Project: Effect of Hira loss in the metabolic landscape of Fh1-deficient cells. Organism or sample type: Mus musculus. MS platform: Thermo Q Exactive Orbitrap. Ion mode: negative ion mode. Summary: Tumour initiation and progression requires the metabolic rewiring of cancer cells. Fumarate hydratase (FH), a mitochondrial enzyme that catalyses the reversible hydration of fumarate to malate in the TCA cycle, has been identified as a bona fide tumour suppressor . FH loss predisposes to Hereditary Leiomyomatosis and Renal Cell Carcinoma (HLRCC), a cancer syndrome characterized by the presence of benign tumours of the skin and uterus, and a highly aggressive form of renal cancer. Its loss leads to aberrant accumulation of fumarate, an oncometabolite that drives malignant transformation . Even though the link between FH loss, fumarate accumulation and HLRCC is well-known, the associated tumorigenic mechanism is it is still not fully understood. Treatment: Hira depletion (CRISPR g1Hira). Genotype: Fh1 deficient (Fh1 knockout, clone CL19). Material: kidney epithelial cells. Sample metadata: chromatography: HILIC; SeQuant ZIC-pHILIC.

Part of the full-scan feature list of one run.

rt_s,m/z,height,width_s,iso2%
25,101.061,2.1e6,12,-
30,93.035,1.1e6,17,-
45,139.007,1.1e6,38,-
46,101.061,2.1e6,14,-
48,93.035,1.1e6,20,-
55,172.958,1.6e6,59,-
61,93.035,1.1e6,11,-
70,170.997,1.6e6,61,-
75,885.552,1.9e6,8,-
75,747.520,1.8e6,10,-
75,883.536,1.2e6,8,-
75,819.520,1.1e6,9,-
76,473.284,1.3e7,7,5
76,421.228,1.6e6,9,-
76,535.285,1.1e6,7,-
77,339.201,2.8e6,9,5
77,655.424,2.5e6,9,11
77,746.515,1.3e6,14,-
79,311.169,5.8e6,8,4
79,325.185,5.2e6,8,4
79,722.515,1.3e6,15,22
79,309.174,1.1e6,12,-
80,298.944,3.0e7,7,4
80,283.265,1.5e7,10,2
80,265.149,1.0e7,7,4
80,297.154,2.1e6,7,-
81,255.234,1.9e7,8,1
81,818.558,4.0e6,16,-
81,281.249,3.1e6,10,-
81,790.526,2.6e6,14,-
81,253.218,1.4e6,10,8
82,792.542,4.9e6,17,15
82,820.572,2.6e6,17,13
82,227.202,1.6e6,8,-
82,846.588,1.4e6,17,-
82,764.512,1.4e6,10,-
82,269.132,1.4e6,7,-
82,251.097,1.1e6,6,-
83,388.157,8.3e6,13,4
83,293.177,5.9e6,7,-
83,277.182,3.6e6,7,-
86,395.245,3.4e7,10,4
87,458.241,1.6e6,13,-
87,393.229,1.4e6,12,-
87,431.222,1.1e6,12,30
90,339.182,3.0e6,7,-
93,238.109,2.6e6,13,-
94,237.125,5.0e6,9,-
94,171.103,1.1e6,5,-
95,190.055,5.3e6,3,-
95,202.109,5.0e6,6,-
95,129.056,4.8e6,5,-
95,220.065,2.2e6,3,-
95,236.093,1.9e6,6,-
95,188.093,1.3e6,5,-
95,199.062,1.1e6,6,-
96,183.083,3.2e8,8,1
96,182.077,1.2e7,8,-
96,367.173,3.8e6,6,-
96,178.051,1.6e6,7,-
96,173.046,1.4e6,20,-
96,157.051,1.4e6,21,-
97,310.130,1.3e6,9,-
97,147.030,1.3e6,21,-
98,140.072,4.6e6,13,-
99,402.194,2.9e6,7,-
101,215.057,1.4e6,21,-
102,218.104,3.1e7,9,1
102,184.062,1.8e6,21,-
102,437.215,1.6e6,7,-
104,169.099,3.0e6,12,-
104,139.007,1.7e6,12,-
108,101.061,2.1e6,12,-
109,170.997,2.2e6,12,-
110,139.007,2.0e6,6,-
110,190.072,2.0e6,9,-
116,101.061,2.1e6,10,-
119,75.009,4.4e7,7,-
119,172.958,1.6e6,23,-
124,157.124,2.0e6,10,-
124,248.974,1.4e6,69,-
124,76.012,1.4e6,7,-
124,93.035,1.1e6,9,-
127,75.009,6.5e7,7,1
127,101.061,2.2e6,7,-
133,75.009,6.5e7,18,-
135,75.009,5.9e7,6,-
135,101.061,2.3e6,11,-
141,93.035,1.3e6,29,-
145,91.022,2.1e6,165,-
145,161.046,1.9e6,28,-
145,129.092,1.2e6,135,-
146,129.056,1.5e6,7,-
147,157.124,2.3e6,18,-
147,171.139,1.7e6,192,-
147,255.234,1.6e6,26,-
148,75.009,1.9e7,5,-
148,143.108,2.1e6,140,-
150,213.056,2.4e6,9,-
150,239.141,1.5e6,43,4
152,101.061,2.5e6,14,-
153,237.125,7.7e6,6,1
153,238.109,2.3e6,25,-
153,241.072,1.9e6,6,-
153,154.088,1.5e6,6,-
154,171.067,4.0e6,5,-
154,157.051,3.0e6,5,-
154,199.061,2.9e6,6,-
154,333.078,2.7e6,5,-
154,115.040,1.8e6,5,-
154,110.025,1.7e6,5,-
154,213.077,1.3e6,5,-
155,183.083,6.2e8,5,-
155,353.050,2.8e7,5,-
155,182.076,2.4e7,5,-
155,139.093,1.4e7,6,-
155,178.051,3.2e6,5,-
155,143.035,2.2e6,6,-
155,208.065,1.9e6,7,-
155,155.035,1.3e6,5,-
155,87.045,1.3e6,51,-
155,448.366,1.2e6,3,-
155,121.041,1.1e6,5,-
159,133.992,1.2e6,5,-
160,168.067,5.9e6,6,-
160,93.035,1.1e6,9,-
170,93.035,1.1e6,10,-
173,89.024,5.0e6,10,-
173,437.215,2.4e6,8,4
174,218.104,2.6e7,9,1
174,87.009,5.7e6,10,-
174,281.100,2.2e6,10,2
177,89.024,6.7e6,7,-
177,93.035,1.1e6,12,-
181,110.976,1.2e6,6,-
184,139.007,1.4e6,35,-
187,190.072,3.0e6,9,-
188,89.024,1.5e7,9,-
188,166.018,6.3e6,8,4
190,101.061,2.2e6,8,-
190,93.035,1.1e6,24,-
194,89.024,3.4e7,12,-
195,82.954,1.1e6,5,-
196,101.061,2.2e6,21,-
196,160.062,1.3e6,12,-
201,129.039,1.8e6,44,-
203,89.025,8.1e7,5,1
204,187.042,2.7e7,9,1
204,186.046,6.5e6,9,28
204,302.001,2.3e6,46,-
205,89.024,8.8e7,13,1
205,270.976,1.1e6,10,-
208,139.007,2.3e6,34,4
208,338.038,1.8e6,9,7
209,164.072,4.0e7,9,-
210,170.997,2.7e6,63,5
211,140.072,1.3e6,21,-
213,135.067,2.1e6,10,-
216,146.046,2.6e6,16,-
220,94.981,3.5e6,71,-
222,93.035,1.1e6,6,-
223,91.022,1.7e6,49,-
231,146.966,1.4e6,9,-
231,235.954,1.2e6,15,-
232,131.091,1.7e6,7,-
234,101.061,2.1e6,6,-
238,130.087,4.6e7,14,-
239,91.022,2.0e6,13,-
239,139.007,1.4e6,9,-
239,93.035,1.2e6,31,-
240,217.083,5.4e6,15,-
240,302.001,3.5e6,18,-
240,339.124,1.5e6,18,3
241,128.036,1.8e8,15,1
241,101.061,2.2e6,8,-
243,257.079,2.5e6,12,8
243,176.057,1.3e6,16,-
246,155.010,1.3e6,14,-
247,101.061,2.2e6,13,-
251,94.981,2.6e6,13,-
253,139.007,1.6e6,14,-
258,131.091,2.7e6,5,-
259,187.073,2.1e6,13,-
259,237.125,1.9e6,47,-
260,146.046,1.7e7,19,-
260,115.004,3.8e6,12,-
267,157.124,1.9e6,13,-
273,124.992,1.5e6,15,-
274,166.055,1.3e7,278,-
274,115.077,2.7e6,155,-
274,101.061,2.2e6,29,-
274,189.041,1.2e6,19,-
276,148.044,1.6e7,14,5
276,322.010,3.3e6,15,10
276,139.007,2.6e6,74,-
287,170.997,2.9e6,34,-
288,101.061,2.1e6,11,-
294,203.083,8.0e6,16,-
308,157.026,1.6e6,25,-
311,94.981,2.9e6,60,-
311,151.026,2.5e6,18,-
311,93.035,1.1e6,15,-
322,101.061,2.2e6,16,-
331,172.958,2.2e6,60,-
334,130.087,1.0e6,5,-
335,157.124,2.0e6,159,-
336,116.072,2.1e7,19,-
337,101.061,2.2e6,6,-
338,143.108,1.8e6,162,-
342,124.122,9.7e6,20,1
342,93.035,1.2e6,30,-
343,94.981,3.1e6,48,-
343,101.061,2.2e6,8,-
343,91.022,1.9e6,155,-
351,101.061,2.2e6,14,-
352,93.035,1.1e6,14,-
353,139.007,2.2e6,41,-
356,151.061,3.2e6,15,-
359,170.997,2.8e6,90,-
366,114.056,2.4e6,20,-
366,93.035,1.1e6,7,-
369,80.917,2.0e6,7,-
371,101.061,2.2e6,11,-
379,101.061,2.2e6,11,-
379,93.035,1.1e6,62,-
380,80.917,3.1e6,23,-
380,78.919,2.7e6,29,-
380,140.920,1.1e6,15,-
380,142.917,1.1e6,16,-
382,254.883,2.9e6,29,-
382,252.885,2.9e6,29,-
385,94.981,2.8e6,48,-
386,101.061,2.1e6,12,-
393,96.970,3.0e6,6,-
396,98.967,1.7e6,7,-
398,258.983,2.1e6,14,103
398,101.061,1.9e6,10,-
398,78.919,1.1e6,5,-
403,96.970,8.1e6,9,-
403,132.868,1.3e6,29,-
405,98.967,3.7e6,9,-
406,134.895,1.3e6,17,-
407,96.970,1.1e7,5,-
408,89.024,1.9e6,17,-
408,101.061,1.8e6,9,-
411,367.106,7.3e6,16,3
411,179.056,3.5e6,23,-
412,366.110,1.9e6,16,-
413,89.024,2.2e6,5,-
414,98.967,5.4e6,9,-
414,115.077,1.8e6,10,-
415,215.033,8.4e7,23,35
415,96.970,1.4e7,9,-
416,361.008,2.8e6,23,-
418,319.007,2.8e6,22,-
418,282.034,1.2e6,25,-
420,283.030,4.6e6,25,4
420,135.030,1.8e6,76,-
422,169.099,2.9e6,8,-
422,139.007,2.3e6,23,-
422,417.181,1.4e6,36,31
423,96.970,1.7e7,7,-
423,208.935,1.4e7,21,-
423,180.067,1.1e7,24,-
423,210.932,5.8e6,21,-
423,286.913,3.0e6,23,-
423,209.935,1.5e6,21,34
423,288.910,1.2e6,23,-
426,139.007,2.0e6,10,-
426,216.044,1.1e6,15,-
427,169.099,3.8e6,14,-
428,98.967,6.8e6,8,-
428,92.928,1.2e6,14,-
430,246.058,1.2e7,64,38
430,312.909,1.7e6,27,47
430,330.920,1.5e6,28,41
431,115.077,1.4e6,6,-
433,128.036,2.1e6,13,-
433,94.981,1.4e6,15,-
434,196.065,1.5e6,60,-
436,98.967,7.1e6,5,-
436,157.037,4.1e6,13,-
437,96.970,2.0e7,17,-
437,101.061,1.2e6,8,-
441,98.967,7.2e6,12,-
442,128.036,5.1e6,9,-
448,96.970,2.3e7,8,-
449,94.981,1.1e6,20,-
450,98.967,8.7e6,7,1
450,89.024,2.6e6,39,-
450,75.009,1.1e6,16,-
454,130.036,1.1e6,13,-
456,158.082,1.7e6,19,-
457,117.019,2.4e6,17,-
462,98.967,9.6e6,9,-
463,183.083,2.5e6,26,-
464,160.062,1.4e6,24,-
465,117.020,3.0e6,12,-
466,129.033,3.2e7,22,2
466,133.052,2.7e7,22,-
466,96.970,2.6e7,10,36
466,128.036,1.6e7,24,11
466,119.035,7.7e6,28,2
466,105.019,5.3e6,8,1
466,192.067,2.7e6,22,-
466,146.046,1.2e6,24,-
466,88.004,1.2e6,24,-
467,158.083,2.0e6,15,-
467,116.035,1.5e6,30,-
467,143.035,1.3e6,49,-
467,94.981,1.2e6,5,-
467,75.009,1.1e6,14,-
467,130.051,1.1e6,42,-
469,101.061,1.3e6,24,-
470,217.049,7.5e7,23,35
470,208.935,7.3e6,6,-
470,285.046,6.2e6,6,17
470,210.932,2.9e6,5,-
470,286.913,1.9e6,5,-
470,284.050,1.4e6,6,-
471,181.072,8.9e6,19,-
471,135.030,2.6e6,9,11
471,132.868,1.3e6,14,-
472,371.137,6.8e6,8,3
472,134.895,3.1e6,8,-
472,370.141,1.6e6,9,-
473,169.834,1.1e6,8,-
478,139.007,1.5e6,12,-
480,101.061,2.1e6,12,-
481,167.021,3.0e6,9,-
483,94.981,3.1e6,50,-
483,115.077,2.5e6,66,-
485,143.108,1.8e6,124,-
492,166.055,1.5e7,159,-
495,170.997,2.8e6,29,-
497,96.970,1.4e6,19,-
500,245.044,1.6e7,10,2
501,139.007,3.7e6,24,-
503,215.033,2.9e7,37,34
507,349.162,2.0e6,38,-
507,359.120,1.3e6,21,-
509,179.056,3.9e6,42,-
509,101.024,1.3e6,27,-
509,178.072,1.1e6,20,-
512,361.008,1.4e6,32,-
512,260.981,1.1e6,44,-
514,101.061,2.0e6,13,-
514,171.007,1.8e6,12,-
515,96.970,1.2e6,14,-
516,170.997,3.4e6,39,-
516,369.122,2.7e6,42,4
517,139.007,4.3e6,25,6
517,258.983,1.1e6,44,-
519,242.052,2.0e6,31,-
521,118.051,7.5e7,14,1
521,101.024,1.2e6,5,-
521,72.009,1.2e6,14,-
522,306.101,3.9e6,14,-
522,171.139,1.5e6,545,-
522,131.046,1.2e6,16,-
523,298.115,5.5e7,16,2
524,101.061,2.1e6,13,-
525,195.051,7.2e6,18,1
525,157.124,2.1e6,98,-
527,101.024,1.4e6,21,-
528,367.106,2.3e7,24,2
528,366.110,5.6e6,24,-
528,89.024,3.9e6,50,-
528,547.170,2.2e6,23,6
528,215.057,1.1e6,172,-
529,113.025,1.7e6,44,-
531,171.007,4.4e6,16,-
535,126.003,7.2e6,6,-
536,115.077,2.6e6,44,-
537,88.040,2.0e6,5,-
538,130.051,1.6e6,14,-
538,124.011,1.3e6,13,-
539,304.071,5.6e6,18,-
539,335.096,2.3e6,16,10
539,113.025,1.1e6,10,-
540,124.008,2.2e8,14,4
540,249.023,1.1e7,9,9
542,125.007,1.6e6,14,-
543,165.020,1.2e6,32,-
544,94.981,3.0e6,6,-
544,96.970,1.2e6,10,-
545,381.111,5.7e6,15,2
545,101.061,2.1e6,13,-
545,305.046,1.8e6,32,5
546,88.040,1.5e7,12,-
547,140.072,3.1e6,72,-
547,130.062,2.2e6,12,-
548,184.062,1.3e6,112,-
550,147.030,1.6e6,76,-
550,387.166,1.4e6,10,-
551,299.102,3.4e6,12,-
551,302.102,1.7e6,13,-
551,242.081,1.5e6,14,-
552,318.097,5.0e7,13,2
552,171.007,4.1e7,13,1
